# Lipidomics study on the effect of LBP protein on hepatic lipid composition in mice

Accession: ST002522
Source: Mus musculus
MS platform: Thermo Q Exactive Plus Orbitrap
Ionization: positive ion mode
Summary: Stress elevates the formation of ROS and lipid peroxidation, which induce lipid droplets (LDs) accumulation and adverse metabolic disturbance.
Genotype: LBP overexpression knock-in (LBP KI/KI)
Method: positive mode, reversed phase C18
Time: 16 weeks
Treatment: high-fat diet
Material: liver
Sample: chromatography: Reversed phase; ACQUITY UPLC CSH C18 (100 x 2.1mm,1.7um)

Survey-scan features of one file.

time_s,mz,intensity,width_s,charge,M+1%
1173,950.8710,3.6e5,6,1,71
1173,380.2155,3.3e5,121,-,-
1173,214.2539,1.1e5,105,-,-
1173,447.3495,9.2e4,101,-,-
1175,365.1070,5.1e5,120,1,16
1177,846.7580,1.4e6,5,1,57
1177,820.7420,6.8e5,4,1,62
1177,872.7738,6.6e5,5,1,54
1177,795.7314,4.2e5,5,-,-
1177,898.7876,3.7e5,5,-,-
1177,237.2224,2.7e5,120,-,-
1177,877.7329,2.1e5,7,-,-
1177,288.2545,1.4e5,117,-,-
1177,225.1496,1.2e5,115,-,-
1177,931.8556,1.1e5,20,-,-
1178,933.8716,9.0e5,5,-,-
1178,919.8549,7.1e5,4,-,-
1178,338.3430,2.7e5,117,-,-
1178,284.2959,2.6e5,120,-,-
1178,600.5232,2.6e5,120,-,-
1178,275.1191,2.2e5,120,-,-
1179,900.8039,1.5e6,4,-,-
1179,518.4077,4.8e5,134,-,-
1180,960.8992,2.0e6,4,-,-
1180,928.8246,1.5e6,4,-,-
1180,891.8154,1.5e6,4,-,-
1180,279.0944,1.2e6,49,-,-
1183,341.3062,2.1e6,24,-,-
1184,873.7329,2.0e6,7,-,-
1185,932.8671,1.6e6,14,-,-
1186,313.2749,2.6e6,187,-,-
1186,990.9473,1.5e6,3,-,-
1186,911.8076,1.4e6,6,-,-
1187,901.7654,2.2e6,7,1,71
1189,1771.6676,2.0e6,3,-,-
1189,874.7890,2.0e6,6,-,-
1190,227.2131,1.2e6,4,-,-
1190,899.8046,6.1e5,4,-,-
1194,941.8548,7.9e5,5,-,-
1194,235.2068,3.2e5,47,-,-
1194,483.3702,1.6e5,36,-,-
1194,337.2751,1.3e5,55,-,-
1194,432.3340,1.2e5,7,-,-
1194,219.2118,1.1e5,42,-,-
1194,802.7011,1.0e5,30,-,-
1194,505.3942,1.0e5,8,-,-
1194,615.5786,9.5e4,37,-,-
1194,916.7215,8.6e4,10,-,-
1195,279.1603,3.9e5,44,-,-
1195,284.2960,2.3e5,36,-,-
1195,455.3900,2.2e5,28,-,-
1195,342.3109,2.2e5,32,-,-
1195,587.4735,1.3e5,28,-,-
1195,357.3017,1.3e5,37,-,-
1195,283.2836,1.3e5,32,-,-
1195,572.4912,1.2e5,65,-,-
1195,239.1500,8.6e4,35,-,-
1195,897.7300,8.6e4,14,-,-
1195,367.2488,8.2e4,25,-,-
1195,243.1966,7.6e4,36,-,-
1196,830.7331,1.2e6,36,-,-
1196,256.2646,4.7e5,36,-,-
1196,419.3175,1.8e5,35,-,-
1196,401.3432,1.5e5,28,-,-
1196,265.2538,1.5e5,35,-,-
1196,877.7302,1.3e5,10,-,-
1196,864.8046,1.2e5,21,-,-
1196,355.2495,9.2e4,48,-,-
1196,553.5126,8.1e4,14,-,-
1196,300.2630,7.7e4,40,-,-
1198,221.1183,1.1e5,57,-,-
1198,827.7144,9.6e4,28,-,-
1199,331.2857,1.1e5,40,-,-
1199,235.1704,9.6e4,43,-,-
1199,640.5547,9.2e4,40,-,-
1199,283.1767,7.9e4,38,-,-
1201,612.5596,5.7e5,45,-,-
1201,993.9667,4.1e5,5,-,-
1201,275.1191,2.0e5,42,-,-
1201,658.5141,1.0e5,33,-,-
1201,290.2702,8.2e4,44,-,-
1201,312.2630,7.9e4,22,-,-
1202,331.1618,4.5e5,33,-,-
1202,317.1462,3.9e5,33,-,-
1202,750.5625,3.5e5,35,1,51
1202,239.2260,3.3e5,33,-,-
1202,225.2103,2.1e5,33,-,-
1202,303.1305,1.5e5,30,-,-
1202,424.3654,1.5e5,35,-,-
1202,370.3330,1.1e5,46,-,-
1202,584.4763,8.9e4,35,-,-
1202,546.4393,8.6e4,15,-,-
1202,527.4373,8.4e4,25,-,-
1203,255.2330,3.3e5,43,-,-
1203,311.1276,3.3e5,30,-,-
1203,765.5816,2.4e5,32,-,-
1203,478.3914,1.3e5,28,-,-
1203,385.2962,1.2e5,57,-,-
1203,294.1249,8.4e4,23,-,-
1203,301.1428,7.8e4,15,-,-
1203,265.1447,7.7e4,17,-,-
1205,902.8201,1.1e6,8,-,-
1205,873.7787,3.7e5,14,-,-
1205,1020.9943,3.5e5,6,-,-
1205,438.3810,2.1e5,33,1,41
1205,229.1098,1.7e5,35,-,-
1205,908.7805,1.2e5,10,-,-
1205,933.8709,1.1e5,15,-,-
1205,639.5791,8.5e4,29,-,-
1206,613.5634,2.9e5,42,-,-
1206,452.3967,1.2e5,32,-,-
1206,302.3067,9.1e4,36,-,-
1206,760.2243,8.8e4,26,-,-
1206,297.1709,8.0e4,39,-,-
1206,227.1652,8.0e4,36,-,-
1206,254.2490,7.7e4,28,-,-
1207,237.0841,2.2e5,37,-,-
1207,610.5440,1.7e5,48,-,-
1207,228.1969,9.8e4,32,-,-
1207,492.4073,9.2e4,25,-,-
1207,446.3497,8.2e4,33,-,-
1209,1049.0265,3.8e5,4,-,-
1209,586.5436,2.5e5,37,-,-
1210,241.2231,1.1e5,28,-,-
1210,544.4598,9.2e4,53,-,-
1210,225.1861,8.7e4,44,-,-
1210,280.0729,8.2e4,24,-,-
1212,399.3487,8.7e4,46,-,-
1213,420.9909,1.0e5,39,-,-
1214,243.0206,2.6e5,43,-,-
1214,1077.0576,2.4e5,6,-,-
1214,251.2381,8.9e4,40,-,-
1214,427.8064,8.4e4,15,-,-
1214,252.2334,8.3e4,40,-,-
1216,262.0515,3.5e5,33,-,-
1216,801.6981,1.5e5,33,-,-
1216,385.3494,9.0e4,22,-,-
1217,366.2000,2.1e5,37,-,-
1217,232.0625,1.2e5,33,-,-
1219,413.2682,2.0e5,40,1,31
1219,393.1020,1.3e5,39,-,-
1219,335.8701,1.2e5,18,-,-
1220,261.1323,1.3e5,46,-,-
1220,505.3948,7.7e4,26,-,-
1221,476.3089,2.4e5,21,-,-
1221,432.2825,1.9e5,32,-,-
1221,564.3619,1.9e5,25,-,-
1221,388.2559,1.9e5,42,-,-
1221,210.0809,1.8e5,21,-,-
1221,305.1587,9.5e4,21,-,-
1221,306.9745,9.1e4,12,-,-
1221,485.3624,8.1e4,21,-,-
1223,872.7751,2.5e6,6,1,52
1223,879.7457,2.4e6,6,1,57
1223,898.7897,1.5e6,8,1,63
1223,855.7452,1.4e6,36,1,53
1223,907.7761,1.1e6,6,1,60
1223,930.8520,9.4e5,10,-,-
1223,846.7590,9.0e5,7,1,51
1223,897.7337,7.6e5,6,1,55
1223,946.8841,7.4e5,8,-,-
1223,905.7610,7.2e5,7,-,-
1223,877.7302,6.8e5,6,-,-
1223,853.7315,6.4e5,6,1,55
1223,895.7183,4.3e5,4,-,-
1223,961.9040,4.1e5,7,-,-
1223,277.9115,4.0e5,31,-,-
1223,310.0100,2.7e5,22,-,-
1223,520.3355,2.0e5,20,-,-
1223,403.8581,1.0e5,21,-,-
1223,346.9001,9.4e4,26,-,-
1224,342.3015,9.1e4,12,-,-
1224,611.5479,8.1e4,37,-,-
1225,216.9239,4.6e5,25,-,-
1225,218.9209,1.7e5,22,-,-
1225,314.8866,8.4e4,11,-,-
1227,365.1071,1.3e6,25,1,13
1227,345.8991,6.0e5,33,-,-
1227,308.8597,1.9e5,22,-,-
1227,433.0951,1.5e5,18,-,-
1227,243.9430,1.0e5,30,-,-
1228,312.8899,1.5e5,15,-,-
1230,608.3892,1.5e5,24,-,-
1230,512.8232,9.2e4,21,-,-
1230,354.8961,8.3e4,25,-,-
1230,448.8658,8.3e4,15,-,-
1230,580.8104,8.2e4,15,-,-
1231,829.7303,2.4e6,6,1,56
1231,885.7920,2.3e6,6,1,59
1231,850.7905,1.9e6,6,1,65
1231,883.7746,1.8e6,6,1,55
1231,873.7358,1.6e6,6,1,54
1231,855.7456,1.4e6,6,1,54
1231,845.7048,8.4e5,6,1,50
1231,908.8677,8.2e5,6,1,62
1231,295.9580,7.1e5,27,-,-
1231,901.7649,6.5e5,6,1,66
1231,907.8533,4.4e5,8,-,-
1231,413.8870,4.3e5,26,1,15
1231,900.7515,3.3e5,11,-,-
